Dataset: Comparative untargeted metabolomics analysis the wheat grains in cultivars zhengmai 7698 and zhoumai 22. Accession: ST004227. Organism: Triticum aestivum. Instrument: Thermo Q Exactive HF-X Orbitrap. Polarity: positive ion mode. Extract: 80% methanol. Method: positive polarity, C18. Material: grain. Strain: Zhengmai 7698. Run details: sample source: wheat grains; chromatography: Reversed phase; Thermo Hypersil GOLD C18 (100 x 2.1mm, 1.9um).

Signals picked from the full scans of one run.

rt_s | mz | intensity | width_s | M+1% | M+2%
589 | 1043.7036 | 1.5e7 | 3 | - | -
589 | 283.3000 | 1.3e7 | 3 | - | -
589 | 327.2205 | 1.1e7 | 4 | - | -
589 | 300.9622 | 9.3e6 | 5 | - | -
589 | 607.0264 | 2.1e7 | 5 | 46 | -
589 | 304.2986 | 2.0e7 | 4 | - | -
589 | 584.0285 | 1.1e7 | 11 | - | -
589 | 795.6136 | 9.6e6 | 6 | - | -
589 | 504.3439 | 6.1e6 | 5 | - | -
589 | 221.2267 | 5.4e6 | 4 | - | -
590 | 181.1588 | 2.1e7 | 10 | - | -
590 | 107.0858 | 1.9e7 | 9 | - | -
590 | 123.1168 | 1.9e7 | 3 | - | -
590 | 221.5897 | 2.6e7 | 5 | - | -
590 | 320.2350 | 2.1e7 | 14 | - | -
590 | 209.1900 | 2.1e7 | 11 | - | -
590 | 1303.9166 | 2.1e7 | 7 | 68 | 63
590 | 153.1274 | 1.9e7 | 9 | - | -
590 | 125.0962 | 1.9e7 | 7 | - | -
590 | 485.2638 | 1.4e7 | 6 | - | -
590 | 105.0702 | 9.3e6 | 7 | - | -
591 | 195.1746 | 2.1e7 | 10 | - | -
591 | 123.1169 | 1.8e7 | 7 | - | -
591 | 165.1639 | 1.2e7 | 5 | - | -
591 | 282.5771 | 1.1e7 | 8 | - | -
591 | 137.1323 | 9.7e6 | 5 | - | -
591 | 288.2872 | 9.5e6 | 7 | - | -
591 | 282.0299 | 9.1e6 | 9 | - | -
591 | 266.2476 | 8.5e6 | 8 | - | -
591 | 873.5421 | 8.1e6 | 7 | - | -
591 | 140.8875 | 7.5e6 | 8 | - | -
591 | 563.7974 | 7.4e6 | 4 | - | -
591 | 630.9226 | 7.3e6 | 5 | - | -
591 | 281.0180 | 6.9e6 | 3 | - | -
591 | 111.0807 | 2.1e7 | 9 | - | -
591 | 139.1117 | 2.0e7 | 10 | - | -
591 | 794.6115 | 1.6e7 | 6 | - | -
591 | 439.2217 | 1.3e7 | 3 | - | -
591 | 151.1481 | 9.5e6 | 9 | - | -
591 | 140.8847 | 8.0e6 | 10 | - | -
591 | 109.0650 | 1.6e7 | 6 | - | -
591 | 575.5373 | 1.5e7 | 3 | - | -
591 | 303.9308 | 1.3e7 | 9 | - | -
591 | 304.5951 | 7.2e6 | 10 | - | -
591 | 353.3057 | 6.6e6 | 2 | - | -
591 | 178.1671 | 6.0e6 | 7 | - | -
592 | 574.5353 | 2.3e7 | 6 | - | -
592 | 198.2217 | 1.6e7 | 6 | - | -
592 | 184.2061 | 8.9e6 | 10 | - | -
592 | 167.1431 | 1.9e7 | 10 | - | -
592 | 265.2459 | 1.8e7 | 2 | - | -
592 | 520.3397 | 1.2e7 | 14 | - | -
592 | 150.1358 | 8.9e6 | 5 | - | -
592 | 226.2101 | 6.7e6 | 3 | - | -
593 | 205.1952 | 1.9e7 | 10 | - | -
593 | 199.1888 | 1.6e7 | 11 | - | -
593 | 508.2728 | 1.2e7 | 6 | - | -
593 | 576.0381 | 9.2e6 | 3 | - | -
593 | 433.2326 | 6.7e6 | 4 | - | -
593 | 302.8496 | 6.4e6 | 5 | - | -
593 | 304.2002 | 2.2e7 | 8 | - | -
593 | 283.5479 | 7.7e6 | 7 | - | -
593 | 136.1201 | 6.7e6 | 11 | - | -
593 | 467.2763 | 6.1e6 | 5 | - | -
594 | 724.1628 | 1.2e7 | 7 | - | -
594 | 449.2664 | 6.5e6 | 5 | - | -
594 | 529.2510 | 2.5e7 | 7 | 25 | -
594 | 769.4985 | 1.1e7 | 20 | - | -
594 | 567.5639 | 8.1e6 | 4 | - | -
594 | 157.1417 | 6.7e6 | 10 | - | -
594 | 101.1006 | 5.2e6 | 9 | - | -
594 | 307.2708 | 2.3e7 | 14 | - | -
594 | 575.0367 | 1.6e7 | 9 | - | -
594 | 282.5706 | 9.2e6 | 5 | - | -
594 | 304.5873 | 8.5e6 | 5 | - | -
594 | 502.2060 | 6.8e6 | 6 | - | -
594 | 305.3630 | 5.8e6 | 11 | - | -
595 | 301.7542 | 1.8e7 | 10 | - | -
595 | 320.2259 | 8.5e6 | 11 | - | -
595 | 928.7749 | 7.9e6 | 5 | - | -
595 | 874.5526 | 7.3e6 | 6 | - | -
595 | 321.2383 | 6.0e6 | 5 | - | -
595 | 305.2432 | 2.5e7 | 13 | - | -
595 | 467.3130 | 1.6e7 | 6 | - | -
595 | 282.3578 | 1.2e7 | 5 | - | -
595 | 633.1501 | 1.2e7 | 4 | 48 | -
595 | 632.5283 | 4.5e6 | 5 | - | -
596 | 756.5528 | 7.0e6 | 16 | - | -
596 | 551.3969 | 6.8e6 | 2 | - | -
596 | 762.5911 | 6.6e6 | 13 | - | -
596 | 745.5564 | 5.4e6 | 10 | - | -
596 | 283.2536 | 5.3e6 | 6 | - | -
596 | 304.2114 | 2.6e7 | 9 | - | -
596 | 588.5430 | 9.0e6 | 10 | - | -
596 | 300.9656 | 8.9e6 | 9 | - | -
596 | 282.5249 | 7.8e6 | 2 | - | -
596 | 362.9263 | 7.7e6 | 5 | - | -
596 | 304.1930 | 2.6e7 | 1 | - | -
596 | 302.8505 | 6.9e6 | 3 | - | -
596 | 770.5019 | 5.1e6 | 12 | - | -
596 | 666.4324 | 5.0e6 | 3 | - | -
596 | 192.1832 | 3.7e6 | 2 | - | -
597 | 305.2905 | 8.7e6 | 6 | - | -
597 | 281.0186 | 7.2e6 | 2 | - | -
597 | 283.5479 | 6.5e6 | 3 | - | -
597 | 303.2489 | 6.1e6 | 28 | - | -
597 | 331.2608 | 5.7e6 | 5 | - | -
597 | 353.2786 | 5.2e6 | 4 | - | -
597 | 305.2321 | 5.1e6 | 6 | - | -
597 | 434.2189 | 1.2e7 | 6 | - | -
597 | 382.2797 | 6.6e6 | 7 | - | -
597 | 440.2357 | 6.2e6 | 4 | - | -
597 | 370.2240 | 4.0e6 | 4 | - | -
597 | 352.2521 | 1.1e7 | 13 | - | -
597 | 282.0342 | 8.0e6 | 2 | - | -
597 | 502.2897 | 3.5e6 | 3 | - | -
598 | 158.9642 | 9.5e6 | 2 | - | -
598 | 635.1477 | 5.0e6 | 5 | - | -
598 | 304.1592 | 2.2e7 | 5 | - | -
598 | 816.5735 | 5.5e6 | 7 | - | -
598 | 302.2549 | 4.2e6 | 2 | - | -
598 | 282.1462 | 4.0e6 | 3 | - | -
598 | 149.1325 | 2.3e7 | 3 | - | -
598 | 304.3383 | 6.6e6 | 5 | - | -
598 | 282.3488 | 6.2e6 | 2 | - | -
598 | 453.3547 | 6.2e6 | 4 | - | -
598 | 501.3757 | 4.6e6 | 5 | - | -
599 | 304.3565 | 2.4e7 | 4 | 18 | -
599 | 304.3220 | 1.6e7 | 2 | - | -
599 | 304.3107 | 1.4e7 | 2 | - | -
599 | 304.2054 | 1.4e7 | 4 | - | -
599 | 282.3336 | 1.3e7 | 2 | - | -
599 | 282.2286 | 1.3e7 | 2 | - | -
599 | 282.3235 | 1.2e7 | 2 | - | -
599 | 457.3498 | 6.6e6 | 13 | - | -
599 | 304.1880 | 6.1e6 | 3 | - | -
599 | 866.6683 | 5.1e6 | 15 | - | -
599 | 116.9861 | 2.3e7 | 6 | - | -
599 | 881.7382 | 8.3e6 | 4 | 62 | -
599 | 668.4539 | 5.5e6 | 6 | - | -
599 | 635.5415 | 3.6e6 | 3 | - | -
599 | 627.4586 | 3.5e6 | 7 | - | -
600 | 369.2976 | 4.3e6 | 16 | - | -
600 | 606.4825 | 1.7e7 | 5 | 46 | -
600 | 621.4164 | 1.3e7 | 5 | 47 | -
600 | 693.3245 | 1.3e7 | 5 | 49 | -
600 | 605.4526 | 1.1e7 | 5 | - | -
600 | 363.2869 | 8.5e6 | 6 | - | -
600 | 487.2973 | 6.5e6 | 5 | - | -
600 | 584.4891 | 5.5e6 | 4 | - | -
600 | 349.2714 | 4.6e6 | 5 | - | -
600 | 579.3866 | 4.3e6 | 11 | - | -
600 | 763.4072 | 4.0e6 | 7 | - | -
600 | 521.3442 | 3.6e6 | 7 | - | -
600 | 547.3599 | 3.4e6 | 6 | - | -
600 | 411.3620 | 3.4e6 | 7 | - | -
601 | 335.2430 | 2.1e7 | 5 | 30 | -
601 | 379.3357 | 2.0e7 | 3 | 38 | -
601 | 337.2052 | 1.4e7 | 6 | 23 | -
601 | 305.2477 | 1.0e7 | 4 | - | -
601 | 263.2371 | 7.4e6 | 10 | - | -
601 | 689.4036 | 6.1e6 | 6 | - | -
601 | 519.3248 | 5.6e6 | 16 | - | -
601 | 800.5788 | 5.5e6 | 13 | - | -
601 | 243.1105 | 4.4e6 | 7 | - | -
601 | 997.6426 | 3.9e6 | 4 | - | -
601 | 281.2473 | 3.8e6 | 5 | - | -
601 | 746.5676 | 3.4e6 | 18 | - | -
601 | 531.2610 | 2.4e7 | 5 | 28 | -
601 | 929.6543 | 1.1e7 | 5 | 66 | -
601 | 1106.7742 | 5.8e6 | 7 | 59 | 64
601 | 335.1668 | 5.7e6 | 5 | - | -
601 | 923.6390 | 4.6e6 | 3 | - | -
601 | 817.5427 | 4.3e6 | 13 | 47 | -
601 | 377.3021 | 4.3e6 | 8 | - | -
601 | 365.2002 | 3.8e6 | 5 | - | -
601 | 441.2975 | 3.6e6 | 39 | - | -
602 | 695.4208 | 2.2e7 | 6 | 52 | -
602 | 509.2789 | 1.9e7 | 6 | 43 | -
602 | 679.4752 | 1.2e7 | 13 | 42 | -
602 | 383.3671 | 1.1e7 | 10 | - | -
602 | 278.2455 | 6.6e6 | 18 | - | -
602 | 367.2695 | 6.0e6 | 6 | - | -
602 | 337.1668 | 5.3e6 | 6 | - | -
602 | 413.3237 | 4.9e6 | 32 | - | -
602 | 341.1854 | 4.6e6 | 6 | - | -
602 | 539.5420 | 4.2e6 | 14 | - | -
602 | 391.3186 | 3.8e6 | 5 | - | -
602 | 655.4885 | 3.6e6 | 6 | - | -
603 | 437.3599 | 2.0e7 | 7 | 30 | -
603 | 303.2297 | 1.8e7 | 6 | - | -
603 | 387.1815 | 1.5e7 | 7 | 21 | -
603 | 357.2999 | 7.8e6 | 5 | - | -
603 | 592.4987 | 6.8e6 | 12 | - | -
603 | 227.1253 | 5.3e6 | 43 | - | -
603 | 703.4754 | 5.0e6 | 3 | - | -
603 | 629.5107 | 4.5e6 | 13 | - | -
603 | 822.5630 | 4.1e6 | 11 | - | -
603 | 413.3413 | 3.4e6 | 6 | - | -
603 | 339.2896 | 9.5e6 | 5 | 27 | -
